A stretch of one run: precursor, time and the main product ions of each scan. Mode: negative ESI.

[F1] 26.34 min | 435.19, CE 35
(417.30,105), (405.23,999), (373.42,31), (348.19,79), (267.26,33), (201.11,46), (171.06,55)

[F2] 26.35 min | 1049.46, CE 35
(1005.67,17), (1002.41,15), (960.45,12), (947.54,12), (726.44,12), (602.50,788), (601.38,999), (585.35,40), (584.38,33), (567.23,14), (477.54,12), (442.53,11), (441.77,21), (439.94,11), (424.29,15), (352.30,25)

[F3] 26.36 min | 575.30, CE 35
(558.40,20), (557.44,20), (545.41,125), (531.41,999), (530.09,13), (528.97,23), (513.29,46), (501.44,41), (487.45,190), (485.20,20), (469.36,11), (457.50,15), (454.35,10), (375.29,12), (305.09,13), (301.37,18)

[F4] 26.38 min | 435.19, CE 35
(417.29,96), (405.25,999), (373.24,38), (348.16,102), (330.18,15), (285.17,12), (267.17,52), (233.22,11), (201.13,55), (171.02,44)

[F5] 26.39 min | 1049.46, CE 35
(1011.18,16), (955.84,23), (885.35,19), (823.56,23), (665.07,11), (602.46,999), (601.40,952), (585.39,11), (584.61,51), (451.22,11), (444.74,12), (441.41,12), (425.32,16), (405.30,16), (369.40,22)

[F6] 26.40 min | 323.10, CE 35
(305.09,209), (295.10,42), (293.26,55), (290.94,23), (281.39,29), (279.19,31), (277.10,999), (265.17,33), (263.11,57), (251.20,31), (233.09,197), (205.05,31), (203.12,41), (178.82,58), (160.93,181), (148.92,28), (143.05,40), (112.92,138)

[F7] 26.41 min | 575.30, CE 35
(557.33,64), (545.33,147), (531.42,999), (528.83,30), (513.39,62), (506.14,11), (501.39,56), (487.32,141), (485.02,53), (469.58,23), (429.19,20), (360.20,17), (313.12,15)

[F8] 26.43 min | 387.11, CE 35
(368.93,12), (341.23,999), (160.96,31)

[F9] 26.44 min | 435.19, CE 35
(417.24,102), (405.25,999), (373.31,37), (348.28,110), (285.35,13), (267.31,47), (233.17,22), (201.19,61), (171.05,43)

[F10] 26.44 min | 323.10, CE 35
(305.07,260), (293.00,94), (287.04,46), (281.25,62), (279.11,127), (277.17,999), (263.14,196), (251.11,43), (233.14,277), (232.52,40), (215.29,43), (203.12,94), (179.04,54), (160.90,290), (159.06,51), (155.21,41), (142.96,59), (112.88,41)

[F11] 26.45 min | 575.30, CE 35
(558.30,23), (557.17,34), (545.42,103), (532.44,15), (531.40,999), (529.01,15), (513.31,26), (507.78,16), (501.25,48), (487.47,201), (485.29,42), (440.17,10), (429.31,17), (414.36,14), (410.10,17), (375.20,19), (313.07,13), (261.03,30)

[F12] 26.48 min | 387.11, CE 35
(344.19,14), (341.15,999), (161.05,27)

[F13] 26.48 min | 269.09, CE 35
(251.17,41), (241.30,12), (239.03,22), (227.16,20), (225.08,31), (223.15,23), (209.08,23), (207.16,11), (196.97,22), (178.98,999), (160.99,70), (142.98,39), (118.94,41), (113.04,14), (101.01,15), (88.95,501)

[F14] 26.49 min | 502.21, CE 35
(485.08,34), (484.24,999), (467.30,119), (466.31,88), (458.21,13), (455.75,14), (449.25,11), (369.32,128)

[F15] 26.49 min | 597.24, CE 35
(579.43,43), (561.27,41), (550.92,13), (549.53,10), (543.22,13), (537.30,12), (519.25,15), (507.28,165), (477.45,70), (471.24,10), (435.28,999), (432.19,13), (405.27,28)

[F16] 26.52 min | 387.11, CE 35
(341.21,999), (160.96,20)

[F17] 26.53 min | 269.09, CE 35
(251.19,72), (240.96,36), (239.21,22), (225.05,22), (222.96,27), (209.05,39), (191.08,25), (179.05,999), (178.09,36), (161.18,41), (160.57,23), (142.89,35), (136.82,12), (135.08,12), (118.93,28), (113.04,16), (100.98,12), (88.93,338)

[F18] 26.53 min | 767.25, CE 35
(749.46,17), (731.65,38), (669.35,999), (651.56,153), (625.49,13), (603.96,13), (563.59,19), (540.23,496), (512.26,34), (509.15,20), (410.20,75), (374.34,56), (356.26,970), (338.25,118), (312.17,173), (258.09,128), (241.37,21), (240.09,85)

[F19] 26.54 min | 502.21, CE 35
(484.22,999), (467.30,103), (466.26,77), (457.36,24), (456.00,13), (449.40,26), (369.22,96)

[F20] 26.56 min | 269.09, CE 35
(251.01,65), (241.26,21), (239.10,19), (233.11,11), (225.13,14), (223.12,34), (220.98,13), (209.06,32), (178.94,999), (165.06,13), (160.96,40), (142.90,33), (130.94,16), (125.03,11), (118.96,35), (100.91,10), (88.93,406)

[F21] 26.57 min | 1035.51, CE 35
(1017.35,129), (975.74,39), (945.64,210), (915.72,97), (906.65,64), (889.60,112), (873.50,438), (855.48,999), (837.40,134), (795.54,88), (783.60,54), (753.51,253), (726.59,82), (711.56,435), (624.58,52), (611.96,53), (582.57,69), (467.54,30)

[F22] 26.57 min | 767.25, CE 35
(737.21,36), (669.23,999), (665.37,25), (651.36,140), (580.59,54), (540.21,714), (522.34,28), (485.25,34), (474.20,26), (410.18,118), (374.30,83), (356.19,980), (338.16,246), (312.17,164), (294.32,36), (258.27,215), (233.11,23), (222.19,72)

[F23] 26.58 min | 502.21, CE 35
(485.40,17), (484.27,999), (467.29,51), (466.36,76), (458.37,12), (449.44,17), (369.25,86)

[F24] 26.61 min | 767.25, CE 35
(748.95,44), (693.03,30), (669.26,999), (638.41,60), (637.46,20), (540.37,533), (538.05,31), (522.16,24), (410.11,102), (374.28,60), (356.29,529), (338.24,64), (312.23,60), (294.20,37), (258.18,115), (251.17,14), (241.22,12), (240.17,27)

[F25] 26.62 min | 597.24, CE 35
(579.40,76), (561.47,19), (537.45,42), (519.28,19), (507.34,132), (499.17,14), (477.27,77), (435.28,999), (432.08,30), (423.38,14), (404.98,37)

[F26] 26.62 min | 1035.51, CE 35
(1017.58,302), (1008.40,69), (975.60,61), (957.42,71), (945.43,292), (915.52,157), (906.59,100), (889.49,80), (873.53,857), (855.53,999), (837.52,269), (795.43,142), (783.45,195), (753.52,141), (744.83,74), (726.54,48), (711.58,647), (666.65,60)

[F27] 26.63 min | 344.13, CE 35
(326.24,102), (314.35,67), (308.19,26), (301.21,67), (300.38,62), (298.39,47), (297.67,100), (283.73,50), (254.88,37), (254.04,83), (179.01,999), (164.10,390), (161.09,147), (148.97,85), (142.96,87), (118.92,82), (114.83,46), (113.03,108)

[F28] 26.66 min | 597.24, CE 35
(579.32,189), (567.29,15), (561.27,27), (537.34,30), (533.40,10), (531.34,18), (507.13,216), (477.30,110), (447.09,14), (435.33,999), (417.02,30), (405.04,34), (348.40,12), (338.23,17), (284.15,10), (250.10,10)

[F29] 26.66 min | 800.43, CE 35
(782.38,139), (740.57,40), (694.45,53), (671.42,37), (601.48,94), (575.26,47), (571.55,34), (557.46,246), (548.65,115), (502.36,999), (457.86,32), (455.45,51), (425.34,35), (356.36,224), (352.32,38), (297.36,33), (259.09,213), (242.04,154)

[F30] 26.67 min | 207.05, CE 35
(189.03,42), (179.10,25), (176.92,20), (165.16,18), (163.05,90), (161.01,999), (151.15,12), (145.09,11), (142.97,30), (134.92,10), (129.01,26)

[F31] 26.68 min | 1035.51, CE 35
(1017.51,135), (975.71,149), (945.50,573), (915.62,205), (906.54,199), (889.40,158), (885.41,52), (873.52,999), (860.04,82), (855.49,537), (837.66,266), (783.48,111), (753.50,179), (726.64,108), (711.43,763), (666.46,122), (582.51,82), (577.30,63)

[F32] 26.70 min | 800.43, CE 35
(783.79,55), (782.51,291), (742.08,47), (737.81,124), (717.08,118), (694.35,74), (638.44,71), (601.55,92), (557.40,343), (548.11,40), (503.14,58), (502.23,999), (484.26,115), (356.19,185), (352.30,46), (259.11,142), (250.21,92), (242.15,78)

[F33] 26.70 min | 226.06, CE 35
(209.07,37), (196.15,29), (189.92,28), (183.06,23), (182.10,114), (180.92,21), (180.03,999), (179.11,217), (166.14,195), (163.98,14), (153.86,17), (135.10,30), (124.26,23), (123.19,20)

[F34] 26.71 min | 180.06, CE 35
(163.23,97), (162.04,999), (152.04,421), (144.05,594), (136.83,182), (135.81,500), (131.86,96), (130.94,272), (123.91,203), (120.02,130), (119.20,440), (115.81,101), (107.96,346), (106.35,132), (102.00,130), (90.10,337), (88.88,470), (71.16,103)

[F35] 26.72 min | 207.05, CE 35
(189.05,38), (179.10,50), (165.20,16), (162.95,85), (161.04,999), (146.74,17), (129.06,35)

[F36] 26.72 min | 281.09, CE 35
(281.20,11), (263.14,123), (252.87,14), (251.25,32), (239.10,14), (237.16,90), (235.03,999), (223.13,25), (207.14,19), (191.01,44), (188.86,15), (185.08,17), (179.05,28), (154.96,32), (153.12,23), (124.92,23), (111.00,36), (100.78,15)

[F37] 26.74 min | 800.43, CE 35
(783.67,42), (782.42,278), (756.39,36), (702.00,84), (676.26,38), (673.77,43), (654.49,92), (640.74,41), (634.48,58), (557.48,134), (548.18,76), (502.39,999), (484.27,76), (411.34,45), (356.21,254), (258.96,92), (250.16,40), (242.07,106)

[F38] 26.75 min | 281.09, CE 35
(263.08,36), (250.99,18), (244.98,18), (239.17,27), (237.07,49), (235.84,17), (235.08,999), (233.25,17), (218.96,15), (208.89,23), (206.97,28), (191.16,54), (162.88,17), (148.88,17), (121.02,21), (112.98,43), (110.90,58), (100.94,43)

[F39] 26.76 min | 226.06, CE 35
(198.25,17), (184.18,19), (182.11,195), (179.97,999), (178.95,142), (177.27,20), (166.00,56), (151.89,56), (135.14,17)

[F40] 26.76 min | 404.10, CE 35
(368.11,55), (359.80,999), (358.37,50), (340.54,91), (316.08,146), (314.22,201), (284.31,113), (280.22,326), (275.22,136), (224.11,78), (210.97,44)

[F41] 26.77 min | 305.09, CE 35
(287.11,394), (277.27,87), (261.11,246), (259.08,999), (247.12,110), (245.13,144), (243.17,84), (233.01,126), (228.59,84), (216.97,91), (214.98,172), (209.02,181), (178.95,273), (171.02,75), (161.05,99), (142.99,207), (124.76,73), (113.05,83)

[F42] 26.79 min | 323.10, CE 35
(305.12,281), (281.28,29), (279.01,32), (277.15,999), (263.19,94), (249.22,54), (245.04,28), (233.07,285), (214.99,88), (211.44,26), (203.04,80), (179.05,92), (166.98,54), (161.00,363), (158.97,37), (142.83,225), (141.12,32), (112.74,153)

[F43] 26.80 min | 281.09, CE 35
(251.33,63), (245.03,79), (237.08,43), (235.21,999), (221.22,101), (209.17,42), (203.27,37), (178.63,90), (112.88,118)

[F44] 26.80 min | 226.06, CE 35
(208.08,56), (198.05,14), (196.57,40), (189.98,33), (183.94,25), (182.14,180), (181.28,23), (180.04,999), (179.07,273), (178.00,12), (166.17,30), (154.04,80), (126.25,10), (119.97,21), (93.74,13), (88.05,19)

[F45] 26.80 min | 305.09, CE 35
(287.11,474), (277.17,157), (275.10,98), (261.18,288), (259.09,999), (257.13,156), (245.04,371), (233.24,222), (215.00,391), (209.04,220), (202.99,118), (197.17,155), (187.11,102), (178.98,185), (161.01,104), (159.03,210), (143.05,209), (119.01,128)

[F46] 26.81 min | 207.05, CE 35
(189.06,98), (178.96,35), (177.28,18), (162.96,56), (160.95,999), (142.81,15), (135.06,18), (128.99,26), (104.98,15)

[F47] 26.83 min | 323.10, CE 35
(323.12,56), (305.18,228), (279.16,49), (277.12,999), (263.03,104), (259.04,24), (251.15,27), (244.73,27), (233.11,154), (232.49,54), (203.03,87), (197.12,41), (178.96,45), (175.07,28), (162.84,26), (161.05,184), (143.00,82), (113.06,81)

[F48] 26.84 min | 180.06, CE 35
(161.93,914), (152.12,170), (148.99,318), (143.98,674), (143.03,58), (138.04,147), (136.03,390), (130.89,128), (120.10,187), (118.92,172), (114.03,130), (108.96,58), (100.93,69), (89.90,999), (88.75,225), (87.92,90), (70.98,77), (58.72,224)

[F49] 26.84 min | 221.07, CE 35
(202.99,999), (193.12,152), (191.08,155), (177.12,346), (175.01,182), (172.89,120), (160.98,570), (158.96,183), (148.98,196), (142.97,175), (130.99,830), (128.85,164), (112.98,756), (111.01,163), (100.90,451), (96.93,135), (88.94,185), (85.02,284)

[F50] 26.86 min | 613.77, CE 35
(604.38,150), (595.92,94), (577.13,999), (570.57,603), (555.95,72), (545.57,355), (531.94,762), (528.98,137), (526.25,155), (523.00,338), (511.90,159), (498.27,266), (494.38,115), (448.25,222), (431.07,392), (370.04,163), (271.19,334), (259.10,126)

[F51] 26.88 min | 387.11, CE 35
(369.19,11), (341.15,999), (161.06,23)

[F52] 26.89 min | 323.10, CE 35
(305.04,113), (295.09,64), (293.17,117), (281.31,37), (279.06,53), (277.20,999), (275.17,35), (263.20,132), (261.31,42), (243.28,42), (232.99,281), (214.98,67), (179.06,67), (161.03,199), (157.94,46), (155.08,41), (142.97,111), (113.06,124)

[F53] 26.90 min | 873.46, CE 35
(856.07,12), (855.34,101), (851.30,38), (838.06,13), (837.43,23), (825.75,13), (813.72,20), (795.37,27), (783.51,343), (753.41,59), (744.51,20), (711.53,999), (708.09,12), (693.44,23), (654.51,15), (582.49,74), (371.29,14)

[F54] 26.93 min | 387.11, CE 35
(341.14,999), (161.01,25)

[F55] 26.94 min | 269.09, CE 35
(250.95,46), (241.18,24), (239.12,31), (225.02,48), (223.08,31), (207.12,19), (197.25,22), (181.16,24), (178.96,999), (160.83,40), (148.96,18), (142.87,25), (139.12,17), (130.99,26), (118.97,17), (112.87,20), (106.67,18), (88.93,422)

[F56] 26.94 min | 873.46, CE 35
(856.16,22), (855.35,90), (837.32,16), (813.50,23), (795.46,25), (783.51,479), (765.46,15), (753.48,125), (744.60,76), (719.85,12), (711.45,999), (693.72,11), (654.39,45), (624.52,10), (582.54,99), (339.08,45)

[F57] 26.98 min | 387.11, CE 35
(341.22,999), (161.06,15)

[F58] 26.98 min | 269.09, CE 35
(251.11,93), (241.00,21), (239.10,42), (225.21,59), (223.09,17), (221.10,14), (208.95,26), (195.09,28), (192.92,11), (189.06,14), (178.93,999), (160.60,28), (149.08,13), (143.00,50), (118.81,11), (112.96,20), (100.92,15), (88.84,491)

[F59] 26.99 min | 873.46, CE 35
(855.42,75), (837.66,11), (813.57,11), (795.52,12), (783.62,331), (765.35,26), (753.51,96), (744.70,36), (744.03,13), (711.55,999), (654.44,19), (582.44,30)

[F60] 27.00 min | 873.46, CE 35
(856.61,55), (855.65,75), (846.57,25), (838.60,23), (814.60,41), (813.50,47), (784.56,329), (783.43,387), (766.51,24), (754.59,94), (753.35,115), (744.40,75), (712.51,907), (711.45,999), (693.51,23), (583.52,32), (582.38,89), (339.93,25)

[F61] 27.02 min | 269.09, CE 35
(251.10,42), (249.03,15), (239.06,21), (227.23,11), (225.00,23), (223.14,47), (213.00,11), (209.09,44), (179.05,999), (163.09,15), (160.94,51), (143.03,27), (130.95,12), (124.93,11), (119.08,16), (112.95,17), (100.79,17), (88.85,490)

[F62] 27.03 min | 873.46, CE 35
(856.56,58), (855.50,74), (838.66,12), (837.38,27), (813.57,32), (795.35,17), (784.59,318), (783.49,310), (766.40,13), (754.51,91), (753.55,81), (745.56,12), (744.49,30), (712.59,593), (711.46,999), (693.45,18), (583.17,52), (582.25,30)

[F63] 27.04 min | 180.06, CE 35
(162.03,922), (151.96,226), (151.16,159), (150.03,92), (144.08,999), (137.13,114), (136.03,206), (130.76,142), (125.98,89), (120.04,555), (118.92,196), (115.80,89), (114.04,73), (100.98,305), (89.82,674), (88.84,169), (88.03,74), (58.72,145)

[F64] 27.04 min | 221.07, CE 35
(203.09,904), (193.14,206), (191.09,222), (177.08,302), (174.95,348), (173.09,264), (161.00,755), (148.99,250), (146.86,212), (143.01,266), (130.96,999), (128.99,248), (112.96,971), (110.92,221), (100.88,237), (89.00,254), (86.91,275), (84.95,541)

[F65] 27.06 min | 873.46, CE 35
(856.61,39), (855.62,87), (838.56,22), (814.38,24), (813.51,35), (784.58,281), (783.49,385), (765.46,22), (754.60,74), (753.33,103), (745.57,17), (744.51,47), (712.54,514), (711.49,999), (694.42,23), (693.51,22), (582.54,41), (339.20,15)

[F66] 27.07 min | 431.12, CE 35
(413.32,47), (401.24,11), (386.90,15), (385.08,42), (348.94,12), (341.20,999), (305.05,49), (251.10,57), (233.29,12), (179.05,44), (161.06,35)

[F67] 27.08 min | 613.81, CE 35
(595.02,780), (567.64,328), (565.44,999), (554.25,395), (541.56,294), (526.31,244), (525.33,607), (517.41,292), (508.80,433), (493.93,894), (485.11,302), (478.29,663), (450.84,467), (443.65,269), (438.95,372), (433.50,356), (284.11,556), (271.22,344)

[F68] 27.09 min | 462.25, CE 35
(444.42,103), (426.37,15), (416.09,15), (402.26,23), (387.76,16), (384.41,161), (371.95,37), (360.18,184), (347.06,21), (342.30,38), (330.21,999), (328.31,15), (300.29,111), (296.37,49), (262.13,14), (258.10,183), (243.13,17), (239.27,18)

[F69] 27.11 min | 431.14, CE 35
(413.23,114), (401.06,126), (373.07,107), (363.10,46), (341.27,999), (206.79,57), (178.88,38), (165.05,23), (160.99,28)

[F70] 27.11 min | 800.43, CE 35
(782.49,69), (752.54,75), (741.62,127), (726.57,56), (720.16,76), (702.29,999), (672.53,111), (658.46,128), (575.69,63), (557.49,159), (555.46,118), (548.68,207), (529.35,381), (502.35,980), (356.41,100), (352.27,113), (250.17,178), (242.06,100)

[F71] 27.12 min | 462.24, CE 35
(444.50,45), (384.19,159), (366.29,38), (360.24,114), (342.41,31), (330.28,999), (316.37,13), (310.89,17), (300.18,43), (298.10,20), (296.16,27), (281.64,11), (268.17,72), (258.23,275), (239.01,44), (211.09,22)

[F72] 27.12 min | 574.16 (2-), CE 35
(745.39,209), (673.48,36), (655.27,129), (611.47,43), (565.71,37), (555.87,59), (538.51,999), (529.83,109), (529.18,693), (528.29,126), (507.90,43), (507.27,144), (485.78,214), (484.12,184), (452.32,87), (438.35,141), (430.22,52), (403.13,230)

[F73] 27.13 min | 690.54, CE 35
(680.89,83), (673.43,95), (672.31,999), (663.58,237), (655.06,84), (654.43,34), (635.87,119), (632.91,133), (594.64,27), (587.11,105), (575.64,72), (519.49,68), (510.51,37), (504.86,120), (461.01,56), (430.10,116), (359.18,95)

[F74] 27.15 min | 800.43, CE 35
(782.39,229), (777.41,82), (755.42,78), (710.12,76), (702.31,999), (672.37,94), (658.36,151), (573.34,187), (557.41,360), (548.43,206), (529.01,268), (502.39,995), (484.21,77), (454.47,89), (394.63,77), (356.30,263), (242.05,101), (231.82,78)

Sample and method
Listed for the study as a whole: food metagenome, blank sample
MS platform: LTQ-FT (Thermo Fisher Scientific)
Run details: food: Lactic acid bacteria beverages; organism: food metagenome
Study: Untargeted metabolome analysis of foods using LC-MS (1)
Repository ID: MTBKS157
